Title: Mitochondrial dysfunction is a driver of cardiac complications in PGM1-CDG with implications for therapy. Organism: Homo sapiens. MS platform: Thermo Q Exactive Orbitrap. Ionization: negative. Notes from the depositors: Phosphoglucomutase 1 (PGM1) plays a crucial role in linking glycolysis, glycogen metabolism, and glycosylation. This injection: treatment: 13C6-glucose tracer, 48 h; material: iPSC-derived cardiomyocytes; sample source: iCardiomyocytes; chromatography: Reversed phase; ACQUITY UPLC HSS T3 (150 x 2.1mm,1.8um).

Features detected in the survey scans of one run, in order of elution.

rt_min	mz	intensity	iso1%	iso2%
25.56	386.254	5.2e5	-	-
25.57	343.259	1.3e7	19	2
25.57	325.212	1.1e6	-	-
25.57	284.132	1.0e6	-	-
25.58	284.222	6.8e6	18	-
25.58	370.222	9.6e5	-	-
25.58	318.183	9.1e5	-	-
25.58	510.391	8.6e5	34	-
25.59	139.076	1.7e6	-	-
25.59	511.375	1.2e6	33	-
25.59	319.215	6.0e5	-	-
25.59	143.127	5.4e5	-	-
25.60	283.238	3.3e6	16	-
25.60	198.150	2.8e6	-	-
25.61	222.113	7.7e5	-	-
25.61	242.212	5.1e5	-	-
25.62	339.228	1.9e6	19	-
25.62	427.354	5.8e5	-	-
25.63	342.300	1.4e7	22	2
25.64	73.030	4.0e6	-	-
25.64	194.118	5.9e5	-	-
25.65	236.129	6.4e5	-	-
25.68	211.134	1.1e7	14	-
25.71	183.139	1.8e6	13	-
25.71	145.087	1.7e6	-	-
25.73	193.123	6.0e5	-	-
25.74	328.285	1.1e7	19	-
25.74	302.197	1.6e6	17	-
25.74	201.150	1.5e6	-	-
25.77	283.210	5.1e6	-	-
25.77	196.171	1.2e6	-	-
25.78	73.030	3.6e6	-	-
25.79	130.944	1.7e7	1	-
25.80	327.228	2.0e6	19	-
25.80	127.001	1.6e6	-	-
25.82	338.196	8.1e5	-	-
25.83	371.254	2.5e6	20	-
25.85	223.020	1.7e6	-	-
25.86	116.929	8.6e6	-	-
25.86	312.217	2.8e6	18	-
25.86	298.165	1.3e6	18	-
25.86	262.144	6.6e5	-	-
25.88	242.176	1.4e7	15	-
25.88	75.009	3.0e6	-	-
25.88	252.197	1.9e6	14	-
25.88	117.019	1.8e6	-	-
25.88	292.155	1.5e6	19	-
25.88	186.150	1.4e6	-	-
25.88	186.113	7.4e5	-	-
25.90	359.254	2.4e6	-	-
25.90	354.191	1.2e6	24	-
25.90	171.122	8.8e5	-	-
25.90	415.317	7.3e5	-	-
25.92	526.386	5.6e5	-	-
25.92	445.186	5.4e5	-	-
25.93	102.056	3.6e6	-	-
25.93	251.213	1.7e6	17	-
25.93	308.186	1.4e6	18	-
25.94	298.274	1.4e6	19	-
25.94	325.201	1.3e6	19	-
25.94	265.200	6.0e5	-	-
25.95	239.059	1.9e6	-	-
25.96	310.202	1.1e7	18	-
25.96	73.030	3.6e6	-	-
25.96	329.244	3.5e6	19	-
25.96	240.197	8.7e5	-	-
25.96	223.028	5.4e5	-	-
25.97	228.160	7.3e6	13	-
25.97	192.139	4.0e6	13	-
25.97	264.196	3.4e6	-	-
25.97	357.238	1.5e6	-	-
25.97	267.207	8.0e5	-	-
25.97	327.264	7.2e5	-	-
25.99	223.083	6.6e5	-	-
25.99	293.223	6.0e5	-	-
26.01	316.212	1.5e6	-	-
26.02	328.212	4.8e6	18	-
26.02	335.233	1.2e6	-	-
26.03	283.103	2.7e6	-	-
26.04	116.928	9.3e6	-	-
26.04	281.223	4.1e6	18	-
26.04	181.123	1.1e6	-	-
26.04	561.403	8.4e5	35	-
26.05	334.249	6.8e6	20	-
26.05	208.134	6.3e6	13	-
26.05	401.338	1.1e6	24	-
26.05	226.171	5.1e5	-	-
26.06	292.191	3.2e6	18	-
26.06	299.186	1.1e6	17	-
26.08	366.300	5.3e5	-	-
26.10	243.160	8.7e5	-	-
26.11	372.202	6.7e5	-	-
26.13	354.227	6.4e6	21	-
26.13	322.201	8.6e5	-	-
26.14	187.134	8.1e5	-	-
26.17	393.348	7.8e5	-	-
26.17	221.166	5.1e5	-	-
26.18	241.155	8.6e5	-	-
26.19	116.929	8.3e6	-	-
26.19	368.316	8.1e5	27	-
26.20	345.275	1.7e6	18	-
26.21	365.244	2.3e6	31	-
26.21	303.228	6.1e5	-	-
26.23	318.228	8.2e5	-	-
26.25	395.255	9.9e5	25	-
26.25	493.365	6.6e5	36	-
26.26	326.233	1.4e7	19	2
26.26	266.212	5.9e6	15	-
26.26	140.108	2.5e6	-	-
26.26	256.191	2.4e6	16	-
26.26	509.396	5.4e5	-	-
26.26	113.097	5.2e5	-	-
26.26	302.189	5.1e5	-	-
26.27	142.124	5.5e6	10	-
26.27	283.210	2.4e6	-	-
26.27	324.178	1.0e6	-	-
26.27	243.179	9.6e5	-	-
26.27	100.077	9.5e5	-	-
26.28	383.254	5.4e6	21	-
26.28	279.207	1.8e6	17	-
26.28	296.132	1.2e6	-	-
26.28	194.155	1.0e6	-	-
26.28	224.075	6.5e5	-	-
26.29	416.021	2.6e6	9	-
26.29	315.192	1.0e6	-	-
26.29	223.145	9.5e5	-	-
26.29	169.012	5.4e5	-	-
26.30	355.223	8.7e5	-	-
26.31	236.105	2.1e6	15	-
26.31	250.145	1.5e6	-	-
26.32	323.233	3.0e6	20	-
26.32	286.202	1.7e6	16	-
26.32	221.154	1.5e6	17	-
26.33	250.181	1.3e6	-	-
26.33	255.179	7.3e5	-	-
26.35	115.922	9.5e5	-	-
26.35	239.165	8.7e5	-	-
26.35	220.146	7.4e5	-	-
26.36	372.238	1.8e6	-	-
26.36	309.218	1.4e6	20	-
26.36	264.160	8.7e5	-	-
26.37	254.176	4.3e6	-	-
26.37	73.030	3.3e6	-	-
26.37	326.196	1.9e6	17	-
26.37	174.113	5.9e5	-	-
26.38	309.170	6.3e5	-	-
26.39	363.228	9.4e5	-	-
26.42	312.290	8.6e6	20	-
26.42	283.238	4.2e6	17	-
26.42	369.239	3.6e6	19	-
26.42	319.215	1.0e6	-	-
26.44	116.928	8.1e6	-	-
26.47	239.129	3.8e6	16	-
26.47	395.327	1.3e6	29	-
26.47	195.139	7.1e5	-	-
26.49	240.197	7.2e5	-	-
26.49	407.255	5.6e5	-	-
26.49	242.212	5.2e5	-	-
26.50	427.281	8.3e5	-	-
26.50	254.212	5.3e5	-	-
26.51	375.277	1.1e6	18	33
26.51	412.270	7.6e5	-	-
26.52	339.300	7.6e6	21	-
26.52	371.254	1.4e6	19	-
26.52	262.181	1.2e6	-	-
26.52	401.338	1.2e6	26	-
26.52	238.217	8.1e5	-	-
26.52	566.454	7.5e5	37	-
26.53	278.176	2.6e6	17	-
26.53	198.113	1.0e6	-	-
26.55	227.176	3.7e6	11	-
26.55	183.187	2.7e6	12	-
26.55	181.171	6.9e5	-	-
26.57	342.227	1.6e7	19	2
26.57	269.187	8.8e6	16	4
26.57	199.145	8.3e6	10	-
26.57	340.212	6.3e6	20	-
26.57	329.207	1.6e6	16	-
26.57	345.246	1.3e6	-	-
26.57	496.339	1.2e6	28	-
26.57	318.183	8.8e5	-	-
26.57	241.192	6.5e5	-	-
26.57	282.198	5.8e5	-	-
26.57	316.168	5.1e5	-	-
26.58	216.160	2.3e6	11	-
26.58	154.087	1.4e6	-	-
26.58	234.150	1.2e6	-	-
26.58	509.360	1.1e6	29	-
26.58	384.238	6.4e5	-	-
26.59	236.129	1.8e6	-	-
26.61	325.201	1.8e6	18	-
26.61	236.165	8.7e5	-	-
26.63	316.248	2.2e6	17	-
26.63	702.516	1.8e6	50	12
26.63	366.228	5.5e5	-	-
26.64	256.228	9.7e5	-	-
26.65	276.160	1.0e7	15	-
26.65	697.537	2.8e6	44	10
26.65	320.222	1.1e6	-	-
26.65	356.243	9.1e5	-	-
26.65	384.241	8.8e5	-	-
26.65	625.433	5.0e5	-	-
26.65	575.418	2.7e6	33	-
26.65	294.170	2.3e6	-	-
26.65	480.217	9.0e5	26	-
26.65	629.465	7.0e5	37	-
26.65	436.281	6.8e5	-	-
26.67	259.137	9.5e5	-	-
26.69	347.233	6.6e5	-	-
26.69	319.202	6.1e5	-	-
26.70	169.048	1.1e6	-	-
26.70	393.275	6.1e5	-	-
26.73	312.290	1.1e7	-	-
26.73	266.212	7.9e6	18	-
26.73	373.270	1.2e6	-	-
26.73	306.171	6.9e5	-	-
26.74	326.233	1.1e7	18	-
26.74	409.270	8.5e5	-	-
26.75	300.217	2.3e6	16	-
26.75	493.365	6.1e5	-	-
26.76	327.228	1.3e6	18	-
26.77	306.207	7.7e6	18	-
26.77	302.188	5.8e5	-	-
26.78	281.223	1.3e7	17	-
26.78	212.165	1.1e7	12	-
26.78	116.928	8.4e6	-	-
26.78	256.191	3.2e6	-	-
26.78	128.108	3.0e6	9	-
26.79	313.293	2.4e6	11	-
26.79	356.207	1.9e6	-	-
26.79	317.199	1.0e6	-	-
26.79	508.376	5.6e5	-	-
26.80	342.300	4.9e6	19	-
26.80	380.243	6.4e5	-	-
26.81	358.222	2.8e6	20	-
26.83	200.165	1.4e6	-	-
26.84	257.187	7.6e5	-	-
26.84	227.165	5.7e5	-	-
26.85	313.213	4.0e6	18	-
26.85	374.218	9.5e5	-	-
26.85	373.233	8.6e5	-	-
26.86	260.186	1.0e6	-	-
26.88	429.325	6.7e5	-	-
26.88	423.322	6.0e5	-	-
26.89	295.238	1.1e6	24	-
26.89	311.233	7.8e5	-	-
26.89	360.238	7.6e5	-	-
26.89	393.348	6.8e6	27	-
26.89	325.249	4.0e6	19	-
26.90	115.076	1.6e6	-	-
26.91	453.369	9.4e6	27	4
26.91	395.291	4.5e6	23	-
26.91	439.354	8.1e5	-	-
26.92	290.197	2.9e6	16	-
26.92	125.097	1.3e6	-	-
26.92	357.275	1.2e6	26	-
26.92	301.205	7.8e5	-	-
26.93	116.928	8.3e6	-	-
26.93	337.285	2.1e6	23	-
26.93	265.180	1.1e6	19	-
26.94	275.186	1.8e6	15	15
26.96	397.307	2.2e6	24	-
26.97	367.270	5.1e5	-	-
26.99	716.532	8.4e5	42	-
26.99	666.469	5.7e5	46	-
27.00	128.108	2.3e6	-	-
27.00	636.459	8.2e5	30	-
27.00	650.475	6.9e5	-	-
27.00	578.418	5.1e5	-	-
27.01	735.526	7.6e6	43	11
27.01	449.263	3.8e6	23	-
27.01	467.185	2.8e6	21	-
27.01	368.258	1.5e6	-	-
27.01	757.508	9.3e5	44	-
27.01	463.248	5.5e5	-	-
27.02	677.485	1.3e6	39	-
27.02	594.412	8.4e5	39	-
27.03	332.270	8.8e5	-	-
27.04	309.218	3.9e6	20	-
27.04	369.238	2.8e6	22	-
27.04	648.459	5.2e5	-	-
27.05	717.515	1.0e6	-	-
27.06	293.186	1.8e6	16	-
27.06	315.228	1.5e6	19	-
27.07	246.190	9.6e5	-	-
27.07	293.223	8.9e5	-	-
27.07	239.126	6.5e5	-	-
27.08	295.202	5.2e6	-	-
27.08	413.301	3.4e6	25	-
27.08	220.134	8.5e5	-	-
27.08	355.223	8.3e5	-	-
27.08	663.469	7.2e5	38	-
27.08	481.348	6.9e5	-	-
27.08	395.327	5.4e5	-	-
27.09	285.218	7.9e5	-	-
27.09	144.103	5.3e5	-	-
27.10	245.187	7.1e6	-	-
27.10	263.212	2.4e6	-	-
27.11	480.344	2.2e6	-	-
27.11	296.205	8.6e5	-	-
27.11	296.186	3.1e6	-	-
27.11	305.207	1.9e6	18	-
27.11	169.087	8.8e5	-	-
27.14	278.175	7.5e6	16	-
27.14	237.137	2.2e6	15	-
27.14	252.196	1.2e6	-	-
27.14	367.275	6.5e5	-	-
27.15	366.300	1.0e6	24	-
27.16	399.286	1.3e6	-	-
27.16	212.202	7.4e5	-	-
27.17	168.103	6.3e5	-	-
27.17	339.264	6.1e5	-	-
27.18	349.248	1.3e7	22	-
27.18	394.259	7.3e5	-	-
27.19	334.238	6.6e6	21	-
27.19	354.227	5.0e6	22	-
27.19	447.134	2.5e6	20	-
27.19	386.254	1.7e6	23	-
27.20	435.286	3.0e6	23	-
27.20	408.309	2.3e6	25	-
27.20	653.620	1.5e6	39	-
27.20	386.327	9.1e5	23	-
27.20	485.432	7.2e5	-	-
27.21	422.294	6.2e5	-	-
27.22	251.152	2.8e6	14	-
27.22	169.123	1.2e6	-	-
27.23	281.194	3.4e6	-	-
27.23	316.212	1.1e6	-	-
27.24	325.158	8.2e5	-	-
27.26	329.244	3.7e6	19	-
27.26	323.185	1.5e6	-	-
27.26	666.615	1.5e6	57	-
27.26	227.213	9.4e5	-	-
27.27	385.306	9.9e5	29	-
27.28	375.277	3.3e6	21	28
27.28	364.259	7.9e5	-	-
27.28	426.322	7.3e5	-	-
27.30	238.181	1.2e6	-	-
27.30	234.150	9.0e5	-	-
27.30	190.124	6.4e5	-	-
27.31	252.160	1.9e6	17	-
27.31	213.197	7.4e5	-	-
27.32	410.254	6.7e5	-	-
27.33	267.207	6.1e5	-	-
27.34	328.212	5.0e6	17	-
27.34	595.506	5.0e5	-	-
27.34	609.521	1.7e6	38	-
27.34	320.180	6.9e5	-	-
27.36	224.165	6.2e6	12	-
27.36	270.207	5.5e6	16	-
27.36	264.196	3.2e6	-	-
27.36	509.360	2.5e6	32	-
27.36	370.223	1.0e6	-	-
27.37	339.300	2.6e6	21	-
27.37	318.183	2.4e6	16	-
27.37	283.110	1.2e6	-	-
27.37	495.344	5.5e5	-	-
27.38	330.228	4.0e6	19	-
27.39	299.233	3.1e6	16	-
27.39	396.323	7.7e5	-	-
27.39	315.264	6.0e5	-	-
27.39	389.301	5.9e5	-	-
27.40	570.485	1.7e6	33	-
27.40	329.207	8.4e5	-	-
27.41	513.391	3.4e6	31	-
27.41	312.178	2.9e6	16	-
27.41	126.129	2.6e6	9	-
27.41	499.375	7.9e5	32	-
27.41	501.391	6.2e5	-	-
27.41	461.359	5.3e5	-	-
27.42	314.197	1.3e6	-	-
27.45	298.221	5.8e5	-	-
27.46	328.248	1.8e6	22	-
27.46	362.280	1.4e6	26	-
27.46	444.308	5.1e5	-	-
27.47	226.181	8.2e5	-	-
27.49	290.176	1.4e6	19	-
27.49	511.375	5.8e5	-	-
27.50	222.150	1.2e6	-	-
27.54	75.009	2.0e6	-	-
27.55	193.123	3.2e6	13	-
27.55	254.212	1.8e6	17	-
27.56	206.155	1.0e7	15	-
27.56	337.285	3.0e6	21	-
27.56	314.233	2.0e6	22	-
27.56	300.217	1.3e6	16	-
27.56	287.222	9.4e5	-	-
27.57	313.249	1.1e6	19	-
27.57	348.217	1.2e6	-	-
27.58	277.144	1.6e6	-	-
27.58	268.228	8.5e5	-	-
27.59	297.218	3.4e6	-	-
27.60	381.275	8.9e6	23	-
27.60	292.191	1.9e6	17	-
27.60	317.199	1.2e6	-	-
27.60	508.376	1.0e6	30	-
27.60	315.228	8.9e5	-	-
27.60	293.186	6.4e5	-	-
27.61	362.244	5.2e5	-	-
27.62	341.243	1.4e7	20	-
